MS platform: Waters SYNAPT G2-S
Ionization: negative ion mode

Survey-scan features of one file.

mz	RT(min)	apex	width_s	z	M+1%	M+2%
297.243	10.13	1.1e4	4	1	23	-
452.278	10.15	5.9e5	4	1	19	2
552.203	10.15	1.0e5	4	1	28	7
520.265	10.15	1.5e4	4	-	-	-
948.611	10.17	1.3e4	3	-	-	-
478.293	10.18	7.0e4	4	1	22	-
255.233	10.18	2.3e4	6	1	17	-
578.218	10.18	8.1e3	4	1	39	-
281.248	10.18	6.5e3	5	-	-	-
540.330	10.20	8.7e5	4	1	23	3
480.309	10.20	6.0e5	4	1	20	3
612.260	10.20	2.5e4	6	1	34	11
1035.660	10.20	1.9e4	4	1	49	15
960.633	10.20	5.2e3	4	1	57	-
975.637	10.20	4.4e3	4	-	-	-
566.346	10.23	2.8e4	5	1	30	-
506.324	10.23	1.3e4	5	1	35	-
528.309	10.25	4.1e4	4	1	26	-
628.233	10.25	6.7e3	5	-	-	-
874.484	10.30	5.0e3	9	1	89	86
379.315	10.31	1.4e5	4	1	21	-
447.302	10.31	9.6e3	4	-	-	-
890.462	10.31	6.6e3	36	1	77	-
1136.875	10.31	5.1e3	4	-	-	-
489.277	10.31	4.8e3	7	1	30	-
843.464	10.31	4.6e3	36	-	-	-
494.361	10.33	1.5e4	16	1	28	-
624.223	10.33	5.6e3	12	1	38	15
848.449	10.33	4.3e3	39	-	-	-
478.293	10.35	3.0e5	4	1	21	-
524.299	10.35	2.9e5	8	1	21	3
465.304	10.35	1.7e5	9	1	25	6
578.218	10.35	4.0e4	4	1	32	9
857.516	10.35	3.3e4	68	1	42	-
437.267	10.35	2.8e4	10	1	23	5
859.530	10.35	2.7e4	28	1	40	-
883.532	10.35	2.6e4	28	1	49	-
909.547	10.35	1.8e4	68	1	49	27
833.516	10.35	1.6e4	33	-	-	-
826.558	10.35	1.5e4	63	-	-	-
861.545	10.35	1.0e4	69	1	40	-
281.248	10.35	9.9e3	5	1	20	-
546.280	10.35	9.5e3	6	1	26	13
881.515	10.35	9.2e3	73	1	52	-
855.502	10.35	6.7e3	68	1	54	-
871.534	10.35	6.2e3	36	1	60	22
949.525	10.35	6.2e3	48	1	48	-
931.516	10.35	6.1e3	32	1	53	-
863.561	10.35	5.0e3	28	-	-	-
841.500	10.35	4.6e3	28	1	47	23
566.345	10.40	9.8e4	4	1	25	4
506.324	10.40	6.0e4	4	1	22	5
436.283	10.40	3.2e4	4	-	-	-
536.208	10.40	6.2e3	4	-	-	-
299.259	10.40	6.2e3	8	-	-	-
638.276	10.40	5.7e3	4	1	39	-
438.298	10.42	8.8e3	5	-	-	-
249.150	10.50	1.7e4	4	-	-	-
489.260	10.50	8.8e3	5	1	31	-
462.298	10.58	5.8e3	5	1	27	-
299.259	10.60	8.2e3	6	1	18	-
467.302	10.62	6.3e3	6	-	-	-
473.282	10.65	2.9e6	9	1	27	3
457.251	10.65	1.6e4	9	1	37	8
573.207	10.65	1.4e4	8	1	38	15
554.346	10.68	1.4e4	4	1	29	-
494.324	10.68	9.0e3	4	1	32	-
489.277	10.70	8.8e3	11	1	28	6
297.243	10.77	7.0e3	4	-	-	-
839.485	10.80	9.7e3	21	1	62	-
297.244	10.85	7.5e3	5	1	21	-
827.562	10.85	7.4e3	98	-	-	-
854.589	10.88	7.5e3	69	-	-	-
480.309	10.90	3.8e4	4	1	25	5
577.261	10.90	1.1e4	4	1	28	-
580.233	10.90	6.3e3	4	-	-	-
736.518	10.91	2.6e4	18	1	47	-
762.535	10.91	6.6e3	15	1	47	-
612.351	10.97	1.2e4	5	1	24	-
568.361	10.97	9.2e3	5	1	29	-
508.341	10.97	4.6e3	5	-	-	-
301.217	11.01	2.1e5	5	1	16	-
257.228	11.01	1.4e4	5	-	-	-
842.463	11.06	7.4e3	46	-	-	-
850.558	11.06	6.5e3	42	1	48	-
885.548	11.08	2.4e5	38	1	44	16
817.501	11.08	1.2e5	36	1	45	28
769.501	11.08	2.1e4	34	-	-	-
815.485	11.08	8.9e3	17	1	57	-
788.520	11.08	6.6e3	15	1	64	-
789.546	11.08	5.7e3	13	-	-	-
277.217	11.10	3.2e4	4	1	17	-
480.309	11.11	7.5e5	5	1	20	3
580.234	11.11	8.0e4	5	1	29	7
283.264	11.11	1.7e4	5	1	21	-
568.361	11.21	1.0e5	5	1	25	5
508.340	11.21	6.5e4	6	1	24	4
327.233	11.25	7.4e5	3	1	19	2
283.243	11.25	9.6e4	3	1	19	-
834.526	11.25	5.7e4	34	1	57	17
